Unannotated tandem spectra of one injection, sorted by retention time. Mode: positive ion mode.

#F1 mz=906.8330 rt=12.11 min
135.0074	0.10;
158.9663	0.10;
159.0388	0.10;
226.9537	0.75;
228.9547	0.16;
336.9337	0.15;
362.9313	0.89;
363.9736	0.09;
430.9167	1.00;
431.9231	0.13;
498.9091	0.48;
500.9138	0.12;
514.8940	0.09;
566.8929	0.19;
634.8787	0.14;
653.8694	0.09;
790.2530	0.11;
805.7811	0.11

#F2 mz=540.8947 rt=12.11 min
129.9868	0.14;
135.0036	0.34;
158.9643	0.13;
200.9526	1.00;
216.9298	0.12;
218.9600	0.14;
226.9662	0.15;
227.9440	0.13;
233.1020	0.15;
239.9673	0.15;
264.2610	0.14;
270.9775	0.13;
282.3095	0.13;
362.9227	0.14;
448.8255	0.14;
463.8710	0.12;
506.8555	0.16;
538.5993	0.21

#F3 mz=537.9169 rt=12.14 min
90.9735	0.13;
129.9878	0.45;
158.9665	0.26;
161.0912	0.14;
193.1165	0.12;
196.8654	0.12;
197.9749	0.15;
200.9541	1.00;
226.9500	0.13;
237.1118	0.13;
254.2889	0.23;
265.9652	0.38;
270.3227	0.12;
299.9305	0.19;
325.0472	0.12;
345.1701	0.14;
359.2505	0.15;
513.6168	0.15

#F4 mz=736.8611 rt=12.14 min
123.0403	0.37;
135.0025	0.33;
152.9814	0.29;
158.9679	0.59;
218.9305	0.30;
226.9524	1.00;
227.9548	0.32;
260.9135	0.36;
260.9488	0.33;
362.9244	0.64;
395.8915	0.32;
396.8904	0.31;
398.9160	0.31;
404.9247	0.33;
480.8825	0.35;
492.5749	0.36;
509.8665	0.32;
535.2967	0.36

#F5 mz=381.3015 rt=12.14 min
106.9487	0.47;
107.9666	1.00;
128.9577	0.04;
158.9670	0.33;
224.9074	0.16;
236.9861	0.16;
266.8393	0.04;
269.0774	0.21

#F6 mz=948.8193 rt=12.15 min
200.9510	0.18;
226.9572	1.00;
265.9719	0.30;
294.9381	0.34;
315.9548	0.19;
336.9322	0.25;
362.9270	0.23;
397.2205	0.19;
401.9482	0.23;
404.9198	0.58;
469.9319	0.24;
472.9040	0.36;
540.8966	0.63;
542.9398	0.18;
610.9075	0.22;
673.9036	0.31;
792.8174	0.24;
814.5046	0.20

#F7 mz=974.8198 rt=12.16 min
158.9650	0.16;
226.9506	0.57;
290.9941	0.16;
294.9467	0.20;
362.9292	0.68;
363.9281	0.17;
397.2958	0.17;
430.9187	0.80;
460.8882	0.22;
464.9174	0.17;
484.9850	0.16;
498.9007	1.00;
505.8837	0.15;
566.8926	0.54;
586.8560	0.17;
634.8713	0.43;
702.8712	0.17;
706.8717	0.19

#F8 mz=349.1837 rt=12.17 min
191.1798	0.16;
211.1387	0.19;
226.9535	0.18;
228.0402	0.15;
291.1401	0.18;
347.1882	0.17;
349.1828	1.00

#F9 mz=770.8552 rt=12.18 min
158.9659	0.17;
226.9532	1.00;
227.9588	0.05;
229.9617	0.05;
294.9416	0.24;
336.1926	0.06;
361.1202	0.05;
362.9267	0.56;
363.9539	0.07;
367.2043	0.05;
430.9147	0.32;
431.9153	0.09;
432.9355	0.05;
498.9095	0.08;
515.4722	0.05;
557.8383	0.05;
654.8419	0.05;
767.7514	0.06

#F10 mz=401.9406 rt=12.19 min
123.0380	0.22;
129.9885	1.00;
130.0561	0.08;
136.1287	0.29;
150.1344	0.22;
158.9678	0.39;
187.0009	0.28;
197.9924	0.31;
221.9712	0.36;
230.0673	0.14;
283.2643	0.68;
329.1505	0.23;
340.3875	0.29;
350.1724	0.28;
359.1789	0.25;
362.8961	0.23;
363.9281	0.16;
399.3016	0.25

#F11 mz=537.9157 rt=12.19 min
90.9773	0.20;
120.9848	0.19;
129.9884	0.53;
137.0591	0.28;
147.0413	0.24;
158.9661	1.00;
163.1488	0.25;
181.9462	0.19;
198.0092	0.26;
200.9523	0.82;
226.9537	0.53;
265.9633	0.47;
282.2776	0.38;
282.3113	0.19;
299.9225	0.19;
507.5816	0.19;
535.2690	0.23;
535.3169	0.21

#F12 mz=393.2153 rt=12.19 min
178.9866	0.73;
223.1023	0.47;
224.0367	1.00;
265.1158	0.58;
319.2284	0.47;
345.2478	0.77;
390.3448	0.26;
391.2163	0.52

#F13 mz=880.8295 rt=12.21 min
226.9527	1.00;
228.9487	0.24;
253.1380	0.29;
265.9655	0.23;
370.8823	0.26;
401.9467	0.33;
430.9090	0.42;
469.9243	0.33;
472.9131	0.41;
498.9058	0.34;
537.9169	0.54;
540.8856	0.38;
566.9078	0.35;
605.9218	0.33;
608.8764	0.71;
736.7974	0.25;
741.8751	0.29;
769.7490	0.25

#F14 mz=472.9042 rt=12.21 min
129.9926	0.60;
135.0030	0.54;
158.9588	0.27;
197.0833	0.14;
200.9543	1.00;
225.0656	0.20;
226.9475	0.32;
227.9230	0.34;
261.1224	0.23;
265.9622	0.21;
267.1385	0.24;
270.1754	0.21;
270.9709	0.29;
348.9073	0.25;
352.8739	0.21;
399.1545	0.29;
470.4049	0.20;
471.3228	0.44

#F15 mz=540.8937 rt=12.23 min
129.9883	0.15;
135.0019	0.32;
164.9459	0.16;
197.9817	0.18;
200.9531	1.00;
201.9578	0.15;
230.9309	0.16;
235.1423	0.17;
265.9525	0.15;
265.9752	0.21;
268.9762	0.18;
270.9830	0.24;
282.3164	0.15;
336.9248	0.15;
339.1292	0.17;
366.9078	0.15;
491.8419	0.15;
538.6009	0.22

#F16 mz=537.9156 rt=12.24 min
124.0490	0.19;
129.9860	0.93;
130.9906	0.17;
158.9665	0.26;
159.9656	0.21;
197.9727	0.40;
200.9529	1.00;
216.9180	0.20;
254.2887	0.18;
265.9644	0.37;
270.9447	0.19;
314.9933	0.27;
322.1723	0.24;
348.9036	0.21;
476.3935	0.23;
482.5424	0.26;
510.8646	0.21;
536.3201	0.40

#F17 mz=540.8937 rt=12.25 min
129.9911	0.41;
135.0032	0.50;
158.9630	0.36;
181.9450	0.22;
197.9801	0.32;
198.9625	0.16;
200.9527	1.00;
201.9550	0.18;
242.9454	0.15;
254.2919	0.17;
265.9604	0.14;
268.9370	0.19;
283.2984	0.13;
283.3218	0.14;
284.3176	0.14;
312.8741	0.15;
315.9124	0.16;
319.0684	0.16

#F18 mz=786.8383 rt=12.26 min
104.1059	0.27;
122.1006	0.27;
179.0745	0.32;
184.0813	0.27;
226.9539	1.00;
242.9242	0.36;
273.1901	0.29;
310.9319	0.29;
336.9301	0.30;
362.9264	0.44;
364.9273	0.28;
378.9128	0.30;
379.9201	0.44;
430.9286	0.47;
446.8966	0.29;
447.9079	0.37;
465.2222	0.48;
749.9504	0.30

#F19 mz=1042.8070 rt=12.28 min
226.9512	1.00;
227.9500	0.30;
270.9859	0.55;
430.9146	0.70;
485.2129	0.31;
498.8997	0.72;
499.9094	0.40;
565.0817	0.29;
566.8902	0.53;
567.8906	0.31;
634.8850	0.88;
634.9297	0.33;
702.8681	0.62;
703.8542	0.34;
703.8810	0.30;
770.8687	0.57;
855.1621	0.30;
947.1617	0.40

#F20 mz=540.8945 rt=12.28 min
129.9909	0.52;
135.0015	0.59;
183.9976	0.22;
193.0778	0.27;
197.9718	0.29;
200.9522	1.00;
200.9783	0.21;
202.9886	0.20;
214.1045	0.25;
226.9521	0.42;
242.9330	0.30;
265.9691	0.22;
271.3249	0.28;
370.1583	0.22;
507.8193	0.21;
521.5720	0.20;
538.5990	0.40;
539.3102	0.21

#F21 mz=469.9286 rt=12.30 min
129.9889	1.00;
130.9883	0.15;
158.9688	0.11;
197.9756	0.14;
198.9567	0.16;
200.2024	0.20;
200.9620	0.46;
215.1133	0.25;
221.9682	0.21;
226.9489	0.14;
240.9209	0.17;
263.1202	0.13;
265.9525	0.21;
275.1178	0.13;
313.8746	0.17;
405.3614	0.19;
432.1600	0.20;
467.1172	0.17

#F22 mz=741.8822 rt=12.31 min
159.9691	0.22;
200.9542	0.49;
226.9526	0.58;
263.1266	0.21;
265.9628	0.57;
270.9840	0.28;
336.9305	1.00;
337.9281	0.20;
375.1411	0.19;
381.2976	0.21;
402.9528	0.23;
404.9171	0.47;
421.8174	0.19;
430.9296	0.23;
431.2875	0.19;
446.9091	0.21;
720.9098	0.21;
738.7899	0.25

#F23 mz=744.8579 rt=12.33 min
129.9835	0.22;
135.0037	0.22;
200.9510	0.22;
226.9544	1.00;
265.9623	0.28;
268.9581	0.20;
270.9808	0.19;
310.9093	0.19;
337.9245	0.23;
381.3123	0.19;
404.9182	0.30;
406.9553	0.66;
469.9302	0.39;
472.9093	0.81;
540.8916	0.45;
544.2111	0.19;
608.8650	0.19;
646.7692	0.20

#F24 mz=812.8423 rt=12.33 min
135.1066	0.15;
150.1275	1.00;
151.1302	0.29;
200.9606	0.14;
226.9526	0.54;
294.9369	0.19;
401.9467	0.13;
404.9180	0.17;
469.9358	0.13;
472.9089	0.28;
473.9003	0.13;
498.9017	0.20;
537.9041	0.16;
540.8953	0.22;
542.9392	0.17;
605.9082	0.14;
608.8660	0.21;
609.2285	0.15

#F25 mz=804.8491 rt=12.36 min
158.9663	0.88;
217.1027	0.48;
226.9545	0.96;
265.9525	0.64;
270.9795	1.00;
282.9769	0.43;
362.9245	0.98;
369.2246	0.42;
381.3068	0.49;
430.9163	0.61;
465.2222	0.42;
498.9081	0.55;
531.9268	0.54;
634.8746	0.52;
696.8802	0.39;
702.8929	0.44;
732.8052	0.53;
801.4898	0.54

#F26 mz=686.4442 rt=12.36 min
158.9663	0.44;
200.9520	0.30;
218.9217	0.29;
226.9527	1.00;
230.9315	0.28;
337.9281	0.33;
362.9319	0.35;
366.8917	0.32;
406.9478	0.27;
414.9622	0.30;
417.9025	0.27;
462.8857	0.35;
491.9169	0.30;
503.7999	0.34;
583.8466	0.28;
619.5214	0.33;
684.6041	0.28;
686.4464	0.63

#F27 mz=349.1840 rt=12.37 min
263.1331	0.31;
293.1778	0.20;
304.1873	0.25;
323.1018	0.17;
349.1863	1.00

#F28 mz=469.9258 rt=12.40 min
90.9734	0.44;
129.9874	1.00;
137.0614	0.40;
158.9687	0.58;
159.9766	0.48;
165.0482	0.35;
179.1144	0.34;
179.1491	0.35;
197.9756	0.35;
198.9541	0.79;
200.9550	0.40;
240.9209	0.45;
265.9579	0.40;
267.1092	0.33;
285.1437	0.39;
286.0417	0.45;
313.1874	0.38;
467.5146	0.40

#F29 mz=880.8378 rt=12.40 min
158.9611	0.96;
200.9604	0.32;
226.9514	0.99;
265.9637	0.45;
266.9606	0.51;
270.9776	0.47;
337.9464	0.40;
362.9226	0.88;
401.9420	0.50;
404.9189	0.72;
406.9417	0.42;
430.9157	0.47;
469.9224	0.77;
472.9113	1.00;
473.9161	0.47;
474.9442	0.30;
540.8919	0.51;
674.7925	0.35

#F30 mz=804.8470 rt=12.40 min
90.9811	0.27;
200.9535	0.27;
226.9524	1.00;
245.9855	0.27;
265.9724	0.33;
395.9126	0.37;
401.9467	0.27;
413.2571	0.28;
430.9096	0.34;
430.9652	0.29;
465.2222	0.58;
530.8648	0.35;
535.1033	0.31;
543.3711	0.28;
629.5901	0.28;
659.2597	0.31;
702.8455	0.30;
748.4850	0.28

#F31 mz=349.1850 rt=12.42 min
136.1124	0.47;
142.9363	0.24;
195.0962	0.56;
208.0356	0.25;
218.0392	0.26;
321.3084	0.36;
323.1590	0.36;
347.2439	0.40;
349.1863	1.00

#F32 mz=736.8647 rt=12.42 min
150.1271	0.28;
178.1329	0.26;
226.9510	1.00;
265.9650	0.41;
311.9313	0.38;
336.9191	0.26;
381.1359	0.34;
381.2954	0.38;
383.3304	0.30;
430.9087	0.43;
462.9285	0.36;
464.8973	0.32;
488.8936	0.29;
499.9135	0.33;
530.8692	0.30;
601.1306	0.29;
673.8778	0.29;
702.8666	0.34

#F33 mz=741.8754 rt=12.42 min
135.0042	0.17;
158.9661	0.50;
184.0786	0.17;
200.9573	0.41;
226.9525	1.00;
265.9610	0.93;
336.9308	0.78;
362.9235	0.48;
381.3068	0.22;
382.2946	0.34;
401.9414	0.29;
404.9184	0.41;
423.9373	0.18;
471.0699	0.17;
472.9016	0.27;
558.8588	0.17;
583.8802	0.17;
657.5643	0.18

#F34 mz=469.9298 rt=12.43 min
90.9754	0.26;
129.9877	1.00;
131.9925	0.23;
158.9632	0.21;
159.9641	0.24;
173.0747	0.28;
174.9334	0.29;
197.9777	0.77;
209.0818	0.24;
226.9541	0.23;
259.1387	0.23;
264.9084	0.20;
265.9785	0.21;
267.0214	0.24;
282.3110	0.29;
344.8485	0.22;
437.3055	0.19;
467.2720	0.25

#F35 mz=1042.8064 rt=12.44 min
158.9666	0.19;
158.9839	0.21;
226.9544	0.54;
362.9347	0.31;
363.9243	0.22;
430.9133	0.66;
473.4009	0.24;
498.9004	1.00;
566.8939	0.78;
634.8828	0.37;
635.9180	0.19;
637.8969	0.19;
700.6839	0.22;
702.8685	0.56;
770.8549	0.24;
831.3035	0.29;
838.8376	0.18;
900.1505	0.19

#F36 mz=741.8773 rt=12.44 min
158.9646	0.77;
197.9840	0.29;
200.9543	0.60;
226.9527	1.00;
265.9644	0.66;
289.0927	0.26;
333.9478	0.35;
336.9331	0.42;
363.9281	0.25;
369.2207	0.24;
381.3001	0.26;
404.9168	0.60;
434.8867	0.23;
583.8706	0.29;
624.8253	0.25;
628.8214	0.30;
675.5964	0.23;
738.5865	0.24

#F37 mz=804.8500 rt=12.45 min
226.9532	1.00;
270.9808	0.21;
272.9731	0.19;
281.9467	0.19;
294.9559	0.21;
362.9321	0.38;
364.9273	0.20;
404.9119	0.20;
420.8819	0.25;
430.9084	0.52;
464.8913	0.23;
530.9313	0.21;
532.9095	0.19;
566.8970	0.21;
574.9029	0.19;
634.9047	0.23;
669.1841	0.19;
669.2361	0.19

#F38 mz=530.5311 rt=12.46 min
120.9848	0.31;
129.9890	0.26;
132.9890	0.21;
135.0002	0.20;
150.1222	0.23;
158.9637	0.45;
175.9747	0.19;
190.9272	0.21;
200.9517	0.22;
216.9180	0.19;
218.9158	0.21;
226.9513	1.00;
330.9946	0.18;
348.9036	0.25;
375.2799	0.21;
488.3392	0.21;
527.3924	0.21;
530.5316	0.43

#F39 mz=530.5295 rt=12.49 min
124.9239	0.28;
136.0497	0.21;
158.9606	0.61;
177.0879	0.28;
200.9550	0.24;
216.9210	0.22;
226.9547	0.48;
240.0968	0.21;
253.1221	0.28;
265.9590	0.22;
268.2977	0.26;
285.1270	0.28;
312.2513	0.21;
336.9228	0.25;
345.2774	0.22;
362.9202	0.21;
527.4838	0.28;
530.5286	1.00

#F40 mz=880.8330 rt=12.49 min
217.1086	0.35;
226.9496	1.00;
320.9554	0.25;
335.9700	0.27;
336.9341	0.25;
362.9297	0.43;
375.9472	0.31;
401.9366	0.26;
404.9087	0.41;
406.9585	0.45;
430.9204	0.28;
469.9291	0.47;
472.9076	0.87;
474.9420	0.31;
540.9047	0.36;
542.8655	0.30;
608.8800	0.39;
684.4740	0.32

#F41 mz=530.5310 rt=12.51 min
90.9792	0.16;
135.0048	0.09;
158.9649	0.29;
163.0700	0.10;
177.0906	0.10;
181.0829	0.12;
200.9578	0.09;
226.9506	0.45;
257.0775	0.14;
265.9525	0.10;
273.1046	0.12;
277.1120	0.09;
337.9391	0.11;
373.0933	0.11;
381.2019	0.10;
432.1352	0.10;
502.9560	0.10;
530.5290	1.00

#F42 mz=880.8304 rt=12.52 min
150.1295	0.33;
158.9626	0.33;
226.9499	1.00;
294.9354	0.71;
303.9929	0.35;
362.9289	0.33;
472.9030	0.67;
474.9427	0.33;
537.9091	0.53;
566.8789	0.33;
608.8859	0.58;
609.8754	0.47;
632.0795	0.36;
676.8648	0.38;
730.8455	0.34;
744.8610	0.55;
790.1691	0.33;
813.7947	0.35

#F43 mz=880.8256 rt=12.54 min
217.1057	0.44;
226.9499	1.00;
236.1382	0.36;
242.9206	0.35;
280.9917	0.44;
362.9272	0.48;
378.9128	0.46;
379.9556	0.34;
469.9358	0.60;
472.9069	0.64;
540.8821	0.37;
605.8971	0.51;
608.8821	0.64;
609.8857	0.48;
610.9094	0.34;
746.8995	0.34;
787.8435	0.37;
877.9691	0.36

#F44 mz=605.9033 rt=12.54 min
90.9754	0.18;
129.9893	0.29;
135.0002	0.16;
158.9652	0.49;
159.0391	0.18;
164.0754	0.16;
200.9543	1.00;
226.9537	0.64;
243.9608	0.19;
265.9629	0.92;
268.9644	0.18;
271.1217	0.17;
287.9534	0.23;
310.9097	0.17;
348.3202	0.16;
379.9091	0.16;
435.2561	0.18;
484.2664	0.18

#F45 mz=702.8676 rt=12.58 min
129.9887	0.05;
158.9619	0.06;
226.9539	1.00;
227.9548	0.10;
239.2341	0.03;
256.9807	0.04;
292.2653	0.03;
294.9394	0.13;
339.2831	0.04;
339.3161	0.04;
339.9250	0.03;
362.9273	0.25;
363.9347	0.03;
366.9222	0.03;
430.9161	0.10;
518.8984	0.03;
592.4910	0.03;
700.6839	0.03

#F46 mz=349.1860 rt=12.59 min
80.9812	0.03;
149.0974	0.19;
164.9408	0.14;
213.0109	0.27;
226.0550	0.33;
331.1720	0.20;
349.1863	1.00

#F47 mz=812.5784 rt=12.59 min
129.9894	0.15;
150.1283	1.00;
151.1303	0.25;
158.9633	0.18;
173.0171	0.15;
184.0755	0.16;
200.9530	0.27;
226.9517	0.35;
239.1633	0.17;
265.9644	0.32;
270.9775	0.24;
333.9482	0.17;
336.9304	0.26;
362.9265	0.21;
404.9170	0.16;
430.9208	0.18;
469.9302	0.17;
472.9036	0.24

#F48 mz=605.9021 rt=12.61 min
102.1294	0.15;
137.0591	0.15;
158.9657	0.22;
159.9691	0.26;
200.9544	1.00;
226.9553	0.21;
227.9591	0.16;
243.9428	0.15;
261.1256	0.14;
262.9362	0.15;
265.9624	0.38;
298.9272	0.16;
329.1686	0.14;
329.2336	0.14;
336.9309	0.43;
403.2445	0.16;
540.3598	0.15;
604.3350	0.14

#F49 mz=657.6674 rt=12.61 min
150.0734	0.03;
150.1285	1.00;
151.0869	0.03;
151.1344	0.13;
158.9626	0.03;
164.1443	0.04;
226.9507	0.12;
230.9224	0.03;
265.9608	0.05;
329.2444	0.03;
336.9339	0.04;
362.9334	0.05;
366.9031	0.03;
385.1171	0.04;
504.2333	0.03;
591.4974	0.06;
592.5036	0.04;
654.6280	0.03

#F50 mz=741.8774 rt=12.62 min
150.1329	0.45;
151.1310	0.32;
154.9694	0.31;
158.9662	0.35;
200.9534	0.86;
226.9530	1.00;
235.1340	0.32;
265.9671	0.98;
336.9353	0.95;
337.9318	0.36;
362.9367	0.41;
378.8934	0.30;
381.2959	0.52;
401.9402	0.59;
404.9230	0.34;
405.9466	0.31;
531.5184	0.29;
581.9582	0.31

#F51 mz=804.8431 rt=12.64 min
106.9517	0.25;
158.9619	0.31;
226.9542	1.00;
242.9299	0.38;
295.2157	0.20;
300.1741	0.20;
337.1018	0.27;
362.9252	0.55;
430.9190	0.36;
431.9243	0.22;
462.8706	0.23;
502.8979	0.35;
540.8873	0.25;
567.9144	0.26;
602.8934	0.21;
702.7980	0.21;
703.8800	0.22;
715.8104	0.23

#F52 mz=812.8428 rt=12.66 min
150.1288	1.00;
151.1261	0.13;
200.9522	0.23;
226.9534	0.69;
228.9487	0.14;
336.9297	0.15;
362.9350	0.26;
401.9341	0.17;
404.9198	0.14;
420.9105	0.17;
469.9305	0.20;
472.9127	0.19;
537.9102	0.17;
538.9174	0.19;
540.8895	0.22;
573.1196	0.13;
608.8787	0.24;
623.8307	0.17

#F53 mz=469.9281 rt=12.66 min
129.9872	1.00;
130.9861	0.41;
135.0048	0.28;
195.0073	0.46;
197.9767	0.74;
200.0616	0.27;
200.9519	0.47;
226.9505	0.39;
242.9640	0.33;
265.9671	0.30;
267.1190	0.30;
285.1101	0.46;
330.8860	0.32;
335.2189	0.31;
358.9903	0.25;
467.5060	0.64;
468.2448	0.13

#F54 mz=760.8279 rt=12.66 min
185.0790	0.52;
216.9243	0.69;
226.9526	1.00;
270.9840	0.54;
286.9648	0.42;
310.9409	0.61;
352.9019	0.38;
357.1562	0.39;
362.9188	0.70;
367.0137	0.44;
419.0099	0.38;
420.8858	0.67;
422.8795	0.58;
434.8867	0.59;
435.8999	0.41;
488.8783	0.51;
532.8315	0.47;
660.7987	0.39

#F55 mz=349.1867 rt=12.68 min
156.1062	0.42;
213.0167	0.29;
217.1057	0.41;
221.1299	0.45;
230.0643	0.34;
259.1676	0.36;
288.1967	0.50;
303.1919	0.30;
347.2142	0.22;
349.1848	1.00

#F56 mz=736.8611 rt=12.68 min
158.9647	0.25;
226.9527	1.00;
232.8954	0.22;
268.9534	0.24;
294.9416	0.21;
328.9195	0.26;
362.9253	0.30;
378.8973	0.22;
379.9207	0.20;
430.9108	0.54;
465.2265	0.24;
469.2100	0.22;
510.9951	0.20;
530.5248	0.24;
566.9033	0.22;
634.8859	0.24;
640.8660	0.37;
678.9036	0.22

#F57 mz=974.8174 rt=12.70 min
158.9654	0.18;
226.9523	1.00;
270.9826	0.17;
362.9383	0.38;
430.9156	0.92;
498.8943	0.49;
500.9111	0.26;
505.8837	0.15;
566.8936	0.78;
630.6593	0.17;
634.8768	0.29;
655.8353	0.16;
702.8702	0.29;
748.2835	0.21;
770.8469	0.16;
813.8629	0.15;
816.7895	0.17;
954.7217	0.16

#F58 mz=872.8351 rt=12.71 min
150.9793	0.30;
200.9513	0.37;
226.9524	1.00;
258.9337	0.40;
270.9775	0.30;
294.9422	0.44;
339.2502	0.38;
362.9236	0.42;
430.9060	0.56;
430.9220	0.33;
430.9294	0.41;
498.9070	0.30;
647.5490	0.33;
669.1898	0.39;
761.9227	0.32;
779.7644	0.30;
794.7631	0.40;
800.2880	0.35

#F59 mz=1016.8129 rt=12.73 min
226.9527	1.00;
242.9299	0.41;
336.9301	0.45;
362.9301	0.77;
420.8819	0.48;
430.9261	0.41;
467.0957	0.48;
498.9029	0.40;
508.5540	0.78;
509.5486	0.51;
537.9242	0.45;
540.8925	0.60;
608.8823	0.59;
676.8616	0.63;
702.8666	0.78;
777.5818	0.44;
888.6930	0.43;
926.9723	0.48

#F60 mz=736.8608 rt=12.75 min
158.9674	0.18;
226.9522	1.00;
227.9630	0.25;
270.9787	0.28;
275.9900	0.16;
335.1424	0.16;
362.9286	0.31;
381.3016	0.17;
394.9034	0.19;
404.9287	0.16;
420.8807	0.17;
431.9141	0.19;
486.8556	0.18;
498.9079	0.48;
566.9018	0.37;
610.3342	0.18;
634.8719	0.21;
715.4164	0.17

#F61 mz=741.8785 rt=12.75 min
129.9876	0.19;
158.9680	0.48;
200.9537	0.31;
217.0822	0.21;
226.9501	0.82;
227.9547	0.18;
232.8954	0.21;
235.1392	0.25;
265.9677	0.78;
266.9761	0.17;
267.9686	0.18;
294.9354	0.18;
336.9284	1.00;
362.9283	0.26;
401.9516	0.37;
404.9163	0.67;
432.1104	0.22;
544.3179	0.18

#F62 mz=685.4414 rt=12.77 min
150.1232	0.22;
158.9688	0.19;
160.9700	0.18;
178.1383	0.18;
197.9756	0.18;
200.9578	0.25;
226.9549	0.58;
244.9254	0.19;
258.9177	0.20;
276.9629	0.19;
336.9776	0.18;
348.9854	0.20;
362.9454	0.18;
434.1275	0.18;
435.8999	0.21;
440.3698	0.20;
470.9662	0.19;
685.4323	1.00

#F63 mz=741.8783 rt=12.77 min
129.9880	0.32;
150.1295	0.16;
158.9650	0.22;
159.9691	0.16;
200.9513	0.51;
226.9545	0.91;
232.1125	0.21;
265.9662	0.68;
276.9530	0.18;
294.9447	0.23;
336.9290	1.00;
337.9245	0.17;
404.3123	0.18;
404.9189	0.30;
430.9211	0.32;
436.8062	0.16;
447.9164	0.17;
510.8691	0.19

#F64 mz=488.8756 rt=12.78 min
140.9541	0.39;
148.0034	0.42;
148.9346	0.34;
158.9635	0.41;
181.0293	0.67;
183.0970	0.39;
197.1112	0.54;
210.0758	0.64;
216.9264	0.32;
225.0746	0.34;
226.9570	1.00;
230.9313	0.56;
232.9228	0.36;
233.0777	0.32;
301.1473	0.41;
350.1910	0.40;
487.2755	0.36;
487.3216	0.45

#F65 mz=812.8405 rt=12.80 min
135.1042	0.13;
150.1279	1.00;
151.1334	0.33;
226.9522	0.45;
242.9180	0.14;
336.9248	0.15;
381.3057	0.19;
401.9467	0.19;
469.9275	0.18;
537.9154	0.15;
540.8931	0.14;
566.9083	0.28;
608.8787	0.23;
634.8696	0.12;
715.6080	0.14;
719.8468	0.18;
738.7867	0.13;
809.4439	0.14

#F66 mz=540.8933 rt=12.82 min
132.9890	0.26;
135.0040	0.33;
158.9649	0.37;
198.9681	0.11;
200.9535	1.00;
203.1020	0.11;
204.9868	0.11;
226.9554	0.17;
239.9642	0.11;
265.9644	0.11;
266.9816	0.12;
270.9851	0.11;
271.1053	0.11;
380.2000	0.11;
381.4195	0.11;
398.8802	0.10;
436.4735	0.12;
538.2985	0.11

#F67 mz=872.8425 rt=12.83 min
150.1273	0.23;
158.9648	0.32;
226.9510	1.00;
242.9454	0.23;
289.1604	0.35;
362.9261	0.51;
464.8917	0.24;
498.8885	0.23;
520.2048	0.30;
566.8951	0.51;
569.8891	0.22;
599.2827	0.26;
608.8552	0.23;
734.8809	0.28;
737.1215	0.28;
792.8231	0.24;
794.3256	0.31;
794.7912	0.24

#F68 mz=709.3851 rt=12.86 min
135.0071	0.29;
226.9521	0.92;
242.9325	0.34;
243.9518	0.30;
251.0871	0.31;
286.9580	0.29;
336.9348	0.30;
362.9265	0.49;
363.9357	0.31;
367.2082	0.29;
416.9795	0.32;
430.9183	0.91;
447.9152	0.31;
572.8528	0.31;
602.8420	0.33;
614.8611	0.41;
669.4653	0.37;
709.3750	1.00

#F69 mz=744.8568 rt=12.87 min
129.9880	0.31;
226.9558	0.65;
270.9816	0.46;
333.9485	0.30;
336.9282	0.51;
362.9259	0.44;
401.9409	0.34;
404.9273	0.62;
406.9580	0.37;
430.9185	0.57;
469.9226	0.47;
472.9081	1.00;
474.9438	0.48;
540.8963	0.61;
566.8809	0.38;
582.8804	0.36;
608.8845	0.49;
709.3878	0.35

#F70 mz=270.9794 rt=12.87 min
123.0999	0.32;
135.0032	1.00;
142.0668	0.46;
162.0525	0.50;
170.1599	0.22;
195.0545	0.42;
228.1364	0.43

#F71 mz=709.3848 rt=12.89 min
107.9709	0.30;
135.0078	0.30;
150.1271	0.35;
158.9680	0.49;
226.9548	1.00;
231.0857	0.30;
232.9137	0.51;
276.9497	0.32;
289.0487	0.35;
381.3068	0.30;
406.9256	0.31;
436.9768	0.33;
498.8892	0.34;
498.9292	0.34;
605.9269	0.32;
649.9263	0.36;
651.3833	0.33;
706.4220	0.38

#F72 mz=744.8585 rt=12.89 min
120.9673	0.16;
158.9643	0.31;
200.9542	0.39;
204.0391	0.17;
226.9547	0.45;
227.9603	0.24;
265.9638	0.51;
270.9766	0.42;
309.3812	0.17;
333.9516	0.25;
336.9291	1.00;
337.9316	0.27;
404.9221	0.36;
472.9157	0.40;
509.1477	0.16;
514.9256	0.20;
709.3920	0.40;
744.8473	0.18

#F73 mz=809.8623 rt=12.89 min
134.9991	0.12;
149.9248	0.13;
150.1295	1.00;
158.9610	0.17;
200.9525	0.13;
226.9528	0.79;
264.2772	0.21;
265.9659	0.28;
268.9730	0.12;
294.9559	0.13;
362.9271	0.15;
393.9232	0.12;
401.9368	0.19;
404.9271	0.16;
430.9218	0.24;
469.9372	0.12;
472.9024	0.23;
537.9245	0.14

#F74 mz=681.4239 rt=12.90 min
117.0938	0.18;
132.9913	0.18;
147.1185	0.19;
201.9663	0.20;
225.1074	0.18;
226.9541	0.93;
242.9268	0.34;
269.0448	0.18;
270.9791	0.49;
327.0705	0.17;
336.9300	0.18;
362.9378	0.17;
381.1514	0.21;
382.1428	0.17;
434.8950	0.17;
457.1785	0.18;
582.3327	0.19;
681.4224	1.00

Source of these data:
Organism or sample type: Homo sapiens
MS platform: maXis
Study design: Mucus samples from cystic fibrosis patients (paired lung and sinus), non-CF sinusitis patients and healthy controls were profiled by LC-MS/MS. The design allows comparing sample site (lung vs sinus) within patients.
Preparation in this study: Mucus samples analysed by UPLC-MS/MS on a maXis QTOF instrument.
Material: sinus mucus
Title: CF sinusitis samples
Keywords: cystic fibrosis, sinusitis, sputum
Repository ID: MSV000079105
